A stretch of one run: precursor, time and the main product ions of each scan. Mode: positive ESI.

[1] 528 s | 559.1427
M/Z & RelativeIntensity \\
123.0401 & 9 \\
143.0457 & 6 \\
175.0377 & 7 \\
283.0500 & 6 \\
559.1348 & 100 \\

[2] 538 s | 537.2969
M/Z & RelativeIntensity \\
123.0408 & 20 \\
128.9528 & 20 \\
200.9487 & 27 \\
237.1109 & 38 \\
437.2705 & 61 \\
449.2408 & 55 \\
508.2431 & 37 \\
509.2943 & 74 \\
510.3031 & 22 \\
535.2741 & 100 \\

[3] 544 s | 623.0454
M/Z & RelativeIntensity \\
291.9382 & 8 \\
393.9681 & 22 \\
413.9770 & 14 \\
415.9743 & 16 \\
455.9914 & 15 \\
475.9933 & 24 \\
477.9909 & 39 \\
540.0077 & 100 \\
541.0114 & 15 \\
558.0167 & 33 \\

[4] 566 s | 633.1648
M/Z & RelativeIntensity \\
123.0418 & 100 \\
124.0450 & 45 \\
184.8889 & 49 \\
200.9530 & 57 \\
209.0789 & 46 \\
226.9511 & 100 \\
294.8636 & 54 \\
311.1882 & 57 \\
362.8587 & 42 \\
631.4351 & 62 \\

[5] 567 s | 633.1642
M/Z & RelativeIntensity \\
73.0460 & 33 \\
133.0229 & 31 \\
137.0553 & 61 \\
181.0809 & 45 \\
210.0862 & 37 \\
216.9206 & 49 \\
226.9480 & 100 \\
237.1065 & 35 \\
293.1341 & 30 \\
357.0726 & 33 \\

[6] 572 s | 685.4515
M/Z & RelativeIntensity \\
123.0404 & 100 \\
179.1066 & 60 \\
193.0824 & 98 \\
200.9502 & 70 \\
203.0291 & 62 \\
237.1111 & 81 \\
277.1422 & 56 \\
280.9005 & 68 \\
305.2036 & 58 \\
320.8589 & 57 \\

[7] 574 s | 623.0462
M/Z & RelativeIntensity \\
393.9723 & 13 \\
413.9782 & 11 \\
415.9747 & 12 \\
455.9878 & 15 \\
457.9853 & 8 \\
475.9933 & 16 \\
477.9861 & 28 \\
540.0059 & 100 \\
541.0098 & 9 \\
558.0168 & 27 \\

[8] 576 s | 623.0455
M/Z & RelativeIntensity \\
331.9525 & 10 \\
351.9648 & 10 \\
393.9691 & 14 \\
415.9769 & 10 \\
455.9884 & 15 \\
475.9969 & 14 \\
477.9891 & 44 \\
540.0044 & 100 \\
541.0115 & 11 \\
558.0216 & 26 \\

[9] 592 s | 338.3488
M/Z & RelativeIntensity \\
69.0700 & 80 \\
81.0698 & 50 \\
83.0853 & 100 \\
93.0693 & 53 \\
95.0855 & 56 \\
97.1005 & 75 \\
100.0750 & 47 \\
107.0850 & 42 \\
121.1009 & 48 \\
135.1158 & 45 \\

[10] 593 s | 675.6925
M/Z & RelativeIntensity \\
97.1013 & 11 \\
111.1169 & 8 \\
125.1294 & 6 \\
135.1154 & 6 \\
142.1216 & 7 \\
303.3059 & 18 \\
321.3130 & 20 \\
338.3416 & 100 \\
339.3441 & 29 \\
340.3448 & 6 \\

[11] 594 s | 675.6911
M/Z & RelativeIntensity \\
83.0858 & 6 \\
95.0854 & 5 \\
97.1015 & 7 \\
135.1153 & 7 \\
240.2311 & 6 \\
303.3039 & 14 \\
321.3158 & 22 \\
322.3166 & 7 \\
338.3415 & 100 \\
339.3434 & 25 \\

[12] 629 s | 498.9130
M/Z & RelativeIntensity \\
90.9757 & 27 \\
123.0410 & 26 \\
158.9640 & 63 \\
226.9503 & 100 \\
271.1127 & 15 \\
309.1693 & 13 \\
311.1489 & 16 \\
369.1882 & 14 \\
497.2497 & 18 \\
497.2690 & 20 \\

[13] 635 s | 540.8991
M/Z & RelativeIntensity \\
137.0571 & 9 \\
200.9511 & 100 \\
209.0721 & 10 \\
226.9503 & 13 \\
237.1080 & 14 \\
251.1269 & 16 \\
336.9276 & 24 \\
404.9175 & 7 \\
538.2833 & 8 \\
539.2800 & 11 \\

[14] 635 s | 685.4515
M/Z & RelativeIntensity \\
123.0422 & 26 \\
158.9619 & 30 \\
195.0970 & 25 \\
216.9216 & 100 \\
218.9208 & 43 \\
226.9515 & 77 \\
251.0904 & 23 \\
323.1483 & 27 \\
325.1589 & 35 \\
683.6247 & 42 \\

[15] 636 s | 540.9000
M/Z & RelativeIntensity \\
137.0576 & 11 \\
181.0805 & 9 \\
200.9504 & 100 \\
226.9499 & 17 \\
235.1276 & 10 \\
237.1064 & 12 \\
293.1387 & 8 \\
336.9241 & 30 \\
538.2637 & 9 \\
539.2920 & 24 \\

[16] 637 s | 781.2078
M/Z & RelativeIntensity \\
123.0422 & 30 \\
158.9628 & 34 \\
195.0963 & 27 \\
226.9493 & 100 \\
237.1088 & 51 \\
283.1219 & 26 \\
318.8665 & 24 \\
365.1844 & 27 \\
367.1745 & 25 \\
425.2163 & 29 \\

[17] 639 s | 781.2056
M/Z & RelativeIntensity \\
123.0414 & 25 \\
197.0797 & 50 \\
200.9517 & 22 \\
209.0808 & 24 \\
216.9277 & 45 \\
218.9287 & 27 \\
226.9500 & 100 \\
293.1393 & 25 \\
311.1441 & 23 \\
352.8915 & 21 \\

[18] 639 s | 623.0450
M/Z & RelativeIntensity \\
80.9465 & 17 \\
123.0425 & 16 \\
216.9204 & 18 \\
226.9508 & 29 \\
393.9711 & 25 \\
413.9791 & 24 \\
475.9858 & 17 \\
477.9913 & 46 \\
540.0054 & 100 \\
558.0148 & 24 \\

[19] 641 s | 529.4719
M/Z & RelativeIntensity \\
90.9755 & 76 \\
123.0418 & 34 \\
151.0713 & 20 \\
158.9642 & 100 \\
181.0836 & 34 \\
197.0793 & 22 \\
200.9509 & 60 \\
226.9505 & 22 \\
268.1225 & 17 \\
527.4467 & 30 \\

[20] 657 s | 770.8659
M/Z & RelativeIntensity \\
158.9661 & 16 \\
200.9484 & 16 \\
209.0767 & 10 \\
216.9232 & 8 \\
226.9506 & 100 \\
251.1246 & 8 \\
295.1548 & 9 \\
362.9233 & 33 \\
430.9140 & 15 \\
498.8989 & 10 \\

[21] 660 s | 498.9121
M/Z & RelativeIntensity \\
90.9769 & 14 \\
123.0416 & 5 \\
158.9633 & 36 \\
181.0816 & 5 \\
226.9508 & 100 \\
237.1106 & 6 \\
251.1244 & 5 \\
309.1664 & 6 \\
496.2528 & 5 \\
497.2396 & 7 \\

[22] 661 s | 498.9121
M/Z & RelativeIntensity \\
90.9767 & 29 \\
123.0414 & 11 \\
158.9632 & 54 \\
179.0691 & 6 \\
193.0818 & 7 \\
197.0771 & 7 \\
226.9505 & 100 \\
251.1273 & 6 \\
311.1447 & 6 \\
497.2344 & 11 \\

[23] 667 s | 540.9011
M/Z & RelativeIntensity \\
64.9769 & 11 \\
123.0423 & 23 \\
137.0567 & 12 \\
153.0491 & 10 \\
195.0970 & 19 \\
200.9516 & 100 \\
218.9231 & 10 \\
237.1087 & 14 \\
282.2750 & 14 \\
284.2856 & 16 \\

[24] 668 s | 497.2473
M/Z & RelativeIntensity \\
90.9762 & 48 \\
121.0619 & 7 \\
158.9640 & 100 \\
179.0706 & 6 \\
181.0826 & 6 \\
223.0923 & 6 \\
226.9511 & 33 \\
237.1071 & 12 \\
323.1461 & 7 \\
495.2603 & 6 \\

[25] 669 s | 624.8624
M/Z & RelativeIntensity \\
216.9211 & 4 \\
226.9518 & 10 \\
477.9878 & 3 \\
540.0073 & 11 \\
558.0206 & 3 \\
622.0284 & 100 \\
623.0328 & 22 \\

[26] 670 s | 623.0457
M/Z & RelativeIntensity \\
90.9773 & 14 \\
123.0393 & 21 \\
158.9628 & 16 \\
200.9531 & 15 \\
216.9214 & 28 \\
226.9490 & 53 \\
477.9874 & 35 \\
540.0076 & 100 \\
541.0074 & 11 \\
558.0165 & 31 \\

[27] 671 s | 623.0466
M/Z & RelativeIntensity \\
90.9762 & 27 \\
123.0405 & 27 \\
158.9646 & 47 \\
216.9207 & 55 \\
226.9520 & 55 \\
393.9688 & 29 \\
455.9834 & 23 \\
477.9856 & 47 \\
540.0045 & 100 \\
558.0186 & 20 \\

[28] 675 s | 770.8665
M/Z & RelativeIntensity \\
90.9762 & 17 \\
123.0397 & 10 \\
158.9630 & 16 \\
195.0985 & 10 \\
200.9506 & 14 \\
226.9497 & 100 \\
237.1094 & 10 \\
362.9244 & 40 \\
430.9165 & 16 \\
767.3746 & 10 \\

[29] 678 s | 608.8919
M/Z & RelativeIntensity \\
90.9773 & 10 \\
132.9856 & 9 \\
137.0586 & 10 \\
193.0831 & 10 \\
200.9528 & 100 \\
226.9498 & 15 \\
251.1204 & 9 \\
311.1485 & 12 \\
323.1521 & 9 \\
336.9231 & 25 \\

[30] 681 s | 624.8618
M/Z & RelativeIntensity \\
90.9766 & 6 \\
123.0399 & 4 \\
158.9628 & 5 \\
200.9492 & 4 \\
216.9200 & 10 \\
226.9504 & 11 \\
477.9869 & 5 \\
540.0046 & 10 \\
622.0298 & 100 \\
623.0332 & 26 \\

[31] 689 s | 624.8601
M/Z & RelativeIntensity \\
123.0404 & 4 \\
200.9520 & 3 \\
216.9234 & 5 \\
226.9504 & 12 \\
393.9715 & 3 \\
477.9918 & 5 \\
540.0070 & 10 \\
622.0291 & 100 \\
623.0342 & 12 \\

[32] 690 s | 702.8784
M/Z & RelativeIntensity \\
90.9784 & 5 \\
158.9620 & 14 \\
200.9507 & 6 \\
216.9214 & 9 \\
226.9520 & 100 \\
294.9422 & 6 \\
298.9671 & 7 \\
362.9283 & 31 \\
430.9143 & 10 \\
616.5385 & 5 \\

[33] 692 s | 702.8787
M/Z & RelativeIntensity \\
123.0410 & 13 \\
158.9628 & 27 \\
216.9244 & 9 \\
226.9509 & 100 \\
227.9558 & 13 \\
294.9335 & 8 \\
362.9282 & 20 \\
430.9116 & 21 \\
699.6208 & 10 \\
700.6123 & 7 \\

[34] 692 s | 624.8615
M/Z & RelativeIntensity \\
123.0419 & 5 \\
158.9637 & 5 \\
216.9244 & 9 \\
218.9213 & 4 \\
226.9504 & 14 \\
477.9901 & 4 \\
540.0039 & 12 \\
558.0185 & 6 \\
622.0270 & 100 \\
623.0341 & 17 \\

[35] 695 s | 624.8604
M/Z & RelativeIntensity \\
123.0405 & 3 \\
158.9619 & 4 \\
200.9508 & 3 \\
216.9233 & 6 \\
226.9523 & 10 \\
477.9879 & 5 \\
540.0060 & 9 \\
558.0157 & 3 \\
622.0283 & 100 \\
623.0328 & 20 \\

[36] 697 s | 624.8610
M/Z & RelativeIntensity \\
158.9620 & 4 \\
200.9518 & 4 \\
216.9236 & 6 \\
226.9507 & 11 \\
393.9669 & 4 \\
477.9881 & 3 \\
540.0012 & 7 \\
558.0191 & 4 \\
622.0276 & 100 \\
623.0330 & 18 \\

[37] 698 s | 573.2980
M/Z & RelativeIntensity \\
64.9786 & 10 \\
123.0399 & 26 \\
137.0557 & 13 \\
158.9607 & 9 \\
163.0016 & 8 \\
181.0847 & 10 \\
200.9543 & 8 \\
226.9478 & 10 \\
571.4520 & 8 \\
571.5033 & 100 \\

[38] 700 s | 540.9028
M/Z & RelativeIntensity \\
181.0813 & 8 \\
200.9520 & 100 \\
226.9513 & 7 \\
237.1103 & 15 \\
253.1057 & 10 \\
268.9479 & 7 \\
295.1567 & 10 \\
336.9279 & 28 \\
351.1800 & 6 \\
539.2772 & 21 \\

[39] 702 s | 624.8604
M/Z & RelativeIntensity \\
90.9758 & 4 \\
158.9627 & 5 \\
216.9210 & 7 \\
226.9516 & 14 \\
477.9855 & 6 \\
540.0102 & 8 \\
558.0234 & 3 \\
622.0294 & 100 \\
623.0305 & 16 \\

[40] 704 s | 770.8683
M/Z & RelativeIntensity \\
123.0418 & 13 \\
158.9641 & 10 \\
195.1014 & 9 \\
200.9488 & 7 \\
226.9523 & 100 \\
295.1528 & 7 \\
362.9245 & 41 \\
367.1693 & 6 \\
379.1693 & 7 \\
430.9112 & 23 \\

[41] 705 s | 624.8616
M/Z & RelativeIntensity \\
158.9645 & 5 \\
181.0808 & 3 \\
216.9236 & 8 \\
218.9210 & 3 \\
226.9510 & 14 \\
477.9910 & 6 \\
540.0006 & 10 \\
621.9633 & 3 \\
622.0291 & 100 \\
623.0298 & 14 \\

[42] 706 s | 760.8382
M/Z & RelativeIntensity \\
123.0413 & 12 \\
158.9605 & 13 \\
193.0787 & 13 \\
200.9504 & 18 \\
216.9214 & 35 \\
226.9518 & 100 \\
336.9310 & 12 \\
352.8961 & 28 \\
362.9234 & 17 \\
420.8841 & 30 \\

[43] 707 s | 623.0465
M/Z & RelativeIntensity \\
90.9764 & 37 \\
158.9650 & 25 \\
200.9523 & 29 \\
216.9222 & 51 \\
226.9499 & 84 \\
415.9725 & 31 \\
455.9913 & 29 \\
477.9884 & 40 \\
540.0065 & 100 \\
558.0173 & 21 \\

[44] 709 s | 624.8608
M/Z & RelativeIntensity \\
123.0410 & 5 \\
158.9626 & 7 \\
200.9521 & 5 \\
216.9225 & 5 \\
226.9502 & 11 \\
477.9883 & 5 \\
540.0067 & 8 \\
558.0126 & 5 \\
622.0275 & 100 \\
623.0302 & 16 \\

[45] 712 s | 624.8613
M/Z & RelativeIntensity \\
158.9624 & 4 \\
216.9211 & 5 \\
226.9509 & 13 \\
352.8958 & 4 \\
540.0038 & 9 \\
558.0208 & 3 \\
622.0278 & 100 \\
623.0315 & 18 \\

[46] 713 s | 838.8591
M/Z & RelativeIntensity \\
158.9605 & 8 \\
216.9253 & 9 \\
226.9506 & 100 \\
237.1104 & 8 \\
294.9393 & 15 \\
311.1440 & 10 \\
362.9253 & 49 \\
430.9084 & 45 \\
498.9016 & 15 \\
566.8887 & 16 \\

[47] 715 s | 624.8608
M/Z & RelativeIntensity \\
90.9761 & 3 \\
158.9630 & 5 \\
216.9225 & 8 \\
226.9518 & 14 \\
475.9972 & 4 \\
540.0060 & 11 \\
622.0281 & 100 \\
623.0331 & 19 \\

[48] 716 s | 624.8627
M/Z & RelativeIntensity \\
123.0413 & 3 \\
158.9632 & 5 \\
216.9220 & 10 \\
218.9229 & 3 \\
226.9508 & 9 \\
393.9699 & 3 \\
540.0033 & 12 \\
558.0140 & 5 \\
622.0280 & 100 \\
623.0303 & 17 \\

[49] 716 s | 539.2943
M/Z & RelativeIntensity \\
90.9771 & 10 \\
123.0407 & 18 \\
195.0985 & 9 \\
200.9525 & 100 \\
209.0789 & 10 \\
237.1094 & 11 \\
251.0889 & 8 \\
256.2619 & 11 \\
351.1788 & 11 \\
537.2599 & 11 \\

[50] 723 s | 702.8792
M/Z & RelativeIntensity \\
90.9752 & 7 \\
158.9623 & 15 \\
193.0818 & 7 \\
209.0805 & 7 \\
226.9505 & 100 \\
294.9380 & 12 \\
311.1476 & 5 \\
362.9233 & 30 \\
430.9108 & 13 \\
699.6217 & 7 \\

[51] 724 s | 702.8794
M/Z & RelativeIntensity \\
90.9763 & 5 \\
158.9648 & 17 \\
200.9502 & 4 \\
226.9515 & 100 \\
227.9565 & 5 \\
237.1106 & 5 \\
294.9378 & 5 \\
362.9254 & 18 \\
430.9137 & 4 \\
699.5848 & 6 \\

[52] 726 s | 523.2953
M/Z & RelativeIntensity \\
83.0592 & 31 \\
90.9756 & 95 \\
123.0413 & 100 \\
158.9632 & 31 \\
163.0739 & 21 \\
193.0843 & 22 \\
235.1296 & 32 \\
237.1096 & 38 \\
279.1194 & 32 \\
293.1361 & 23 \\

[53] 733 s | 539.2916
M/Z & RelativeIntensity \\
123.0403 & 15 \\
177.0863 & 7 \\
193.0851 & 7 \\
200.9519 & 100 \\
235.1323 & 12 \\
237.1104 & 8 \\
277.1381 & 8 \\
295.1481 & 9 \\
311.2984 & 7 \\
537.2496 & 11 \\

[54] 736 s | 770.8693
M/Z & RelativeIntensity \\
158.9651 & 13 \\
179.0693 & 7 \\
216.9226 & 15 \\
221.1157 & 7 \\
226.9512 & 100 \\
271.1129 & 8 \\
294.9363 & 13 \\
362.9249 & 55 \\
430.9133 & 32 \\
697.6536 & 7 \\

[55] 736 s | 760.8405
M/Z & RelativeIntensity \\
123.0413 & 22 \\
158.9639 & 13 \\
216.9220 & 32 \\
218.9153 & 8 \\
226.9503 & 100 \\
352.8986 & 36 \\
420.8819 & 23 \\
422.8786 & 8 \\
430.9113 & 13 \\
488.8765 & 8 \\

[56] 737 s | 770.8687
M/Z & RelativeIntensity \\
123.0403 & 6 \\
158.9658 & 7 \\
159.0388 & 7 \\
197.0779 & 9 \\
200.9482 & 7 \\
226.9507 & 100 \\
294.9383 & 11 \\
362.9282 & 30 \\
430.9132 & 25 \\
498.8883 & 6 \\

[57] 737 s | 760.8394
M/Z & RelativeIntensity \\
123.0404 & 11 \\
200.9526 & 12 \\
216.9219 & 22 \\
226.9508 & 100 \\
294.9427 & 10 \\
352.8973 & 30 \\
354.8956 & 9 \\
362.9255 & 8 \\
420.8842 & 11 \\
430.9120 & 16 \\

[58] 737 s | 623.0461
M/Z & RelativeIntensity \\
123.0391 & 24 \\
158.9606 & 19 \\
216.9228 & 46 \\
226.9515 & 58 \\
393.9659 & 23 \\
475.9977 & 18 \\
477.9927 & 30 \\
540.0048 & 91 \\
558.0190 & 40 \\
623.0369 & 100 \\

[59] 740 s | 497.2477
M/Z & RelativeIntensity \\
90.9762 & 100 \\
123.0412 & 16 \\
132.9864 & 8 \\
158.9627 & 92 \\
179.0637 & 10 \\
209.0772 & 8 \\
219.0965 & 9 \\
226.9512 & 56 \\
237.1110 & 18 \\
267.1165 & 11 \\

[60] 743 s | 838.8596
M/Z & RelativeIntensity \\
158.9653 & 10 \\
197.0762 & 9 \\
200.9522 & 7 \\
226.9504 & 100 \\
294.9329 & 11 \\
336.9256 & 14 \\
362.9254 & 88 \\
430.9119 & 96 \\
498.8994 & 13 \\
566.8878 & 12 \\

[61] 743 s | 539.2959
M/Z & RelativeIntensity \\
64.9796 & 9 \\
123.0402 & 25 \\
158.9653 & 9 \\
181.0830 & 14 \\
200.9519 & 100 \\
226.9519 & 7 \\
237.1092 & 10 \\
256.2640 & 15 \\
295.1530 & 11 \\
311.2962 & 9 \\

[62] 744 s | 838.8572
M/Z & RelativeIntensity \\
123.0413 & 7 \\
226.9502 & 100 \\
294.9363 & 16 \\
336.9294 & 9 \\
362.9246 & 42 \\
422.8792 & 8 \\
430.9132 & 88 \\
498.9043 & 13 \\
566.8929 & 10 \\
634.8715 & 7 \\

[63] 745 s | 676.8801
M/Z & RelativeIntensity \\
123.0409 & 14 \\
200.9518 & 100 \\
209.0802 & 8 \\
226.9491 & 25 \\
235.1287 & 8 \\
283.1116 & 8 \\
295.1476 & 8 \\
309.1345 & 9 \\
336.9243 & 28 \\
673.5803 & 7 \\

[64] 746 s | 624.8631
M/Z & RelativeIntensity \\
90.9756 & 3 \\
158.9627 & 4 \\
200.9530 & 3 \\
216.9228 & 5 \\
226.9503 & 11 \\
477.9878 & 5 \\
540.0068 & 10 \\
558.0228 & 3 \\
622.0281 & 100 \\
623.0312 & 15 \\

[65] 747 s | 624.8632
M/Z & RelativeIntensity \\
123.0400 & 4 \\
158.9640 & 4 \\
200.9507 & 6 \\
216.9200 & 6 \\
218.9193 & 3 \\
226.9517 & 11 \\
540.0083 & 10 \\
558.0200 & 4 \\
622.0306 & 100 \\
623.0314 & 13 \\

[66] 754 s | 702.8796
M/Z & RelativeIntensity \\
90.9765 & 7 \\
123.0403 & 5 \\
158.9630 & 15 \\
226.9510 & 100 \\
227.9541 & 7 \\
230.9799 & 4 \\
294.9393 & 10 \\
298.9738 & 4 \\
362.9226 & 22 \\
430.9111 & 11 \\

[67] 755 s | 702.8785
M/Z & RelativeIntensity \\
90.9775 & 5 \\
158.9631 & 22 \\
200.9506 & 6 \\
223.0937 & 5 \\
226.9518 & 100 \\
294.9396 & 11 \\
362.9261 & 27 \\
430.9118 & 13 \\
699.5934 & 4 \\
699.6315 & 5 \\

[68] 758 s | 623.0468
M/Z & RelativeIntensity \\
90.9749 & 26 \\
123.0394 & 23 \\
158.9636 & 34 \\
200.9492 & 31 \\
216.9227 & 32 \\
218.9208 & 18 \\
226.9523 & 100 \\
413.9766 & 14 \\
477.9813 & 22 \\
540.0092 & 44 \\

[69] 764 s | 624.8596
M/Z & RelativeIntensity \\
123.0416 & 4 \\
158.9623 & 6 \\
200.9533 & 5 \\
216.9219 & 9 \\
226.9501 & 10 \\
477.9898 & 5 \\
540.0081 & 15 \\
558.0173 & 6 \\
622.0291 & 100 \\
623.0337 & 18 \\

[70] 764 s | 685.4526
M/Z & RelativeIntensity \\
123.0409 & 21 \\
137.0581 & 28 \\
158.9626 & 36 \\
197.0835 & 26 \\
200.9508 & 49 \\
216.9221 & 79 \\
226.9518 & 100 \\
237.1109 & 24 \\
249.1089 & 18 \\
683.6287 & 57 \\

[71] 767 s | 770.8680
M/Z & RelativeIntensity \\
90.9769 & 6 \\
158.9644 & 6 \\
200.9497 & 13 \\
226.9500 & 100 \\
295.1523 & 6 \\
298.9714 & 5 \\
362.9237 & 50 \\
426.2123 & 6 \\
430.9148 & 35 \\
498.9010 & 8 \\

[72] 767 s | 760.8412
M/Z & RelativeIntensity \\
158.9641 & 20 \\
197.0755 & 14 \\
200.9528 & 20 \\
216.9227 & 51 \\
218.9200 & 17 \\
226.9507 & 100 \\
352.8982 & 28 \\
362.9258 & 24 \\
420.8832 & 20 \\
430.9127 & 14 \\

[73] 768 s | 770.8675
M/Z & RelativeIntensity \\
90.9774 & 6 \\
158.9653 & 10 \\
181.0829 & 7 \\
216.9230 & 7 \\
226.9514 & 100 \\
279.1535 & 6 \\
294.9401 & 10 \\
309.1661 & 5 \\
362.9240 & 25 \\
430.9096 & 26 \\

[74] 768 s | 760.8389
M/Z & RelativeIntensity \\
158.9608 & 9 \\
200.9512 & 16 \\
216.9225 & 36 \\
218.9171 & 19 \\
226.9518 & 100 \\
253.1035 & 10 \\
352.9004 & 28 \\
362.9288 & 16 \\
420.8883 & 21 \\
422.8918 & 9 \\

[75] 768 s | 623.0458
M/Z & RelativeIntensity \\
158.9629 & 38 \\
195.0970 & 20 \\
200.9538 & 37 \\
216.9211 & 37 \\
226.9509 & 100 \\
351.9561 & 24 \\
475.9935 & 20 \\
477.9846 & 35 \\
540.0035 & 83 \\
558.0109 & 37 \\

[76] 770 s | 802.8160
M/Z & RelativeIntensity \\
90.9753 & 16 \\
158.9660 & 19 \\
181.0842 & 12 \\
200.9565 & 19 \\
226.9520 & 100 \\
267.1216 & 13 \\
295.1486 & 12 \\
336.9263 & 16 \\
362.9233 & 32 \\
430.9087 & 15 \\

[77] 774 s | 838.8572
M/Z & RelativeIntensity \\
200.9530 & 16 \\
216.9210 & 7 \\
226.9508 & 100 \\
294.9333 & 8 \\
345.1436 & 7 \\
362.9257 & 46 \\
430.9127 & 84 \\
431.9183 & 8 \\
498.8983 & 22 \\
566.8860 & 17 \\

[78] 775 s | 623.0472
M/Z & RelativeIntensity \\
90.9771 & 21 \\
158.9639 & 41 \\
200.9512 & 35 \\
216.9235 & 31 \\
226.9514 & 100 \\
393.9725 & 17 \\
455.9816 & 19 \\
540.0031 & 89 \\
541.0087 & 19 \\
558.0163 & 28 \\

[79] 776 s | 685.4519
M/Z & RelativeIntensity \\
90.9760 & 27 \\
123.0402 & 37 \\
193.0824 & 26 \\
216.9215 & 40 \\
218.9201 & 18 \\
226.9509 & 100 \\
237.1159 & 24 \\
683.3488 & 21 \\
683.5760 & 24 \\
683.6379 & 22 \\

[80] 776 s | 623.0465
M/Z & RelativeIntensity \\
158.9645 & 41 \\
200.9499 & 24 \\
216.9214 & 53 \\
226.9512 & 72 \\
393.9700 & 31 \\
476.0070 & 34 \\
477.9891 & 25 \\
540.0038 & 100 \\
541.0091 & 30 \\
558.0134 & 23 \\

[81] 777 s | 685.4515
M/Z & RelativeIntensity \\
90.9741 & 24 \\
121.0615 & 26 \\
123.0379 & 32 \\
158.9626 & 24 \\
193.0836 & 29 \\
200.9530 & 41 \\
216.9208 & 63 \\
226.9520 & 100 \\
251.1288 & 23 \\
683.6297 & 37 \\

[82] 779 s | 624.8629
M/Z & RelativeIntensity \\
158.9635 & 6 \\
200.9543 & 6 \\
216.9233 & 5 \\
226.9519 & 9 \\
477.9905 & 5 \\
540.0068 & 11 \\
558.0156 & 5 \\
622.0276 & 100 \\
623.0293 & 11 \\

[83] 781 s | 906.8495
M/Z & RelativeIntensity \\
158.9633 & 18 \\
216.9235 & 9 \\
226.9507 & 86 \\
227.9616 & 9 \\
294.9393 & 11 \\
336.9246 & 20 \\
362.9253 & 63 \\
430.9146 & 100 \\
498.8984 & 22 \\
566.8904 & 15 \\

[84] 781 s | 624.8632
M/Z & RelativeIntensity \\
158.9648 & 4 \\
200.9519 & 3 \\
216.9213 & 4 \\
218.9187 & 3 \\
226.9505 & 9 \\
477.9894 & 3 \\
540.0070 & 10 \\
558.0150 & 3 \\
622.0278 & 100 \\
623.0349 & 16 \\

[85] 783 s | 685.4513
M/Z & RelativeIntensity \\
90.9762 & 33 \\
123.0407 & 39 \\
158.9651 & 29 \\
193.0804 & 22 \\
195.0945 & 22 \\
200.9519 & 25 \\
216.9207 & 71 \\
226.9504 & 100 \\
336.9242 & 31 \\
683.6255 & 33 \\

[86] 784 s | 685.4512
M/Z & RelativeIntensity \\
64.9773 & 44 \\
90.9765 & 52 \\
123.0404 & 78 \\
158.9650 & 37 \\
163.0771 & 31 \\
193.0855 & 30 \\
208.8939 & 33 \\
216.9210 & 100 \\
218.9200 & 45 \\
226.9506 & 85 \\

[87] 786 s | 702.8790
M/Z & RelativeIntensity \\
90.9769 & 7 \\
158.9633 & 18 \\
200.9483 & 5 \\
226.9513 & 100 \\
227.9504 & 4 \\
294.9369 & 5 \\
362.9274 & 20 \\
363.9332 & 3 \\
430.9103 & 8 \\

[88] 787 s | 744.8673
M/Z & RelativeIntensity \\
83.0606 & 35 \\
90.9764 & 8 \\
200.9523 & 33 \\
226.9520 & 46 \\
336.9259 & 100 \\
404.9149 & 82 \\
472.8978 & 68 \\
540.8888 & 39 \\
608.8808 & 32 \\
676.8622 & 8 \\

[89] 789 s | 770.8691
M/Z & RelativeIntensity \\
90.9774 & 4 \\
158.9645 & 11 \\
226.9513 & 100 \\
227.9552 & 4 \\
294.9387 & 11 \\
362.9273 & 26 \\
430.9142 & 16 \\
498.9009 & 5 \\

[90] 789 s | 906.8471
M/Z & RelativeIntensity \\
158.9643 & 20 \\
226.9504 & 100 \\
294.9409 & 8 \\
362.9263 & 85 \\
363.9328 & 9 \\
430.9155 & 91 \\
498.9017 & 49 \\
566.8900 & 22 \\
634.8732 & 25 \\
702.8521 & 11 \\

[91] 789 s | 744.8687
M/Z & RelativeIntensity \\
83.0604 & 16 \\
90.9771 & 10 \\
200.9515 & 100 \\
226.9498 & 33 \\
268.9407 & 10 \\
336.9274 & 95 \\
337.9307 & 8 \\
404.9156 & 35 \\
472.9095 & 14 \\
514.8917 & 8 \\

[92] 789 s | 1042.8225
M/Z & RelativeIntensity \\
158.9630 & 14 \\
226.9519 & 64 \\
362.9262 & 48 \\
430.9138 & 100 \\
498.8990 & 53 \\
566.8843 & 62 \\
567.8886 & 10 \\
634.8785 & 67 \\
702.8628 & 44 \\
770.8502 & 25 \\

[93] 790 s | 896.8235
M/Z & RelativeIntensity \\
90.9762 & 14 \\
158.9632 & 20 \\
226.9514 & 100 \\
336.9248 & 16 \\
362.9232 & 22 \\
420.8842 & 35 \\
430.9165 & 21 \\
488.8787 & 29 \\
556.8600 & 16 \\
624.8628 & 17 \\

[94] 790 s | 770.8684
M/Z & RelativeIntensity \\
158.9642 & 10 \\
226.9512 & 100 \\
227.9564 & 4 \\
294.9402 & 10 \\
362.9266 & 39 \\
363.9273 & 3 \\
430.9137 & 32 \\
431.9145 & 4 \\
498.8971 & 10 \\
566.8834 & 4 \\

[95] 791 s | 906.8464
M/Z & RelativeIntensity \\
158.9628 & 11 \\
226.9510 & 90 \\
294.9374 & 7 \\
362.9271 & 59 \\
430.9142 & 100 \\
498.9018 & 44 \\
566.8928 & 25 \\
634.8738 & 9 \\
702.8631 & 9 \\
770.8513 & 8 \\

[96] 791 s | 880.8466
M/Z & RelativeIntensity \\
158.9630 & 24 \\
200.9513 & 32 \\
226.9505 & 41 \\
336.9272 & 100 \\
362.9262 & 16 \\
404.9119 & 71 \\
472.9035 & 88 \\
540.8918 & 41 \\
608.8759 & 17 \\
609.8662 & 10 \\

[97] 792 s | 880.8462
M/Z & RelativeIntensity \\
158.9628 & 12 \\
200.9517 & 51 \\
226.9504 & 48 \\
336.9260 & 82 \\
362.9209 & 13 \\
404.9147 & 68 \\
430.9148 & 11 \\
472.8998 & 100 \\
540.8887 & 41 \\
608.8774 & 26 \\

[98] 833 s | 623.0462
M/Z & RelativeIntensity \\
331.9540 & 9 \\
393.9716 & 19 \\
413.9734 & 10 \\
415.9729 & 14 \\
455.9866 & 19 \\
475.9923 & 18 \\
477.9882 & 39 \\
540.0072 & 100 \\
541.0062 & 12 \\
558.0172 & 31 \\

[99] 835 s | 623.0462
M/Z & RelativeIntensity \\
331.9521 & 8 \\
393.9684 & 17 \\
413.9748 & 13 \\
415.9714 & 13 \\
455.9857 & 17 \\
475.9924 & 20 \\
477.9895 & 32 \\
540.0064 & 100 \\
541.0101 & 11 \\
558.0161 & 32 \\

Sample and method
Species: Homo sapiens
MS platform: maXis
Sample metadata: clinical group: ulcerative colitis; material: feces
Dataset: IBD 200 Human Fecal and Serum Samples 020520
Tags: human, fecal, IBD
MassIVE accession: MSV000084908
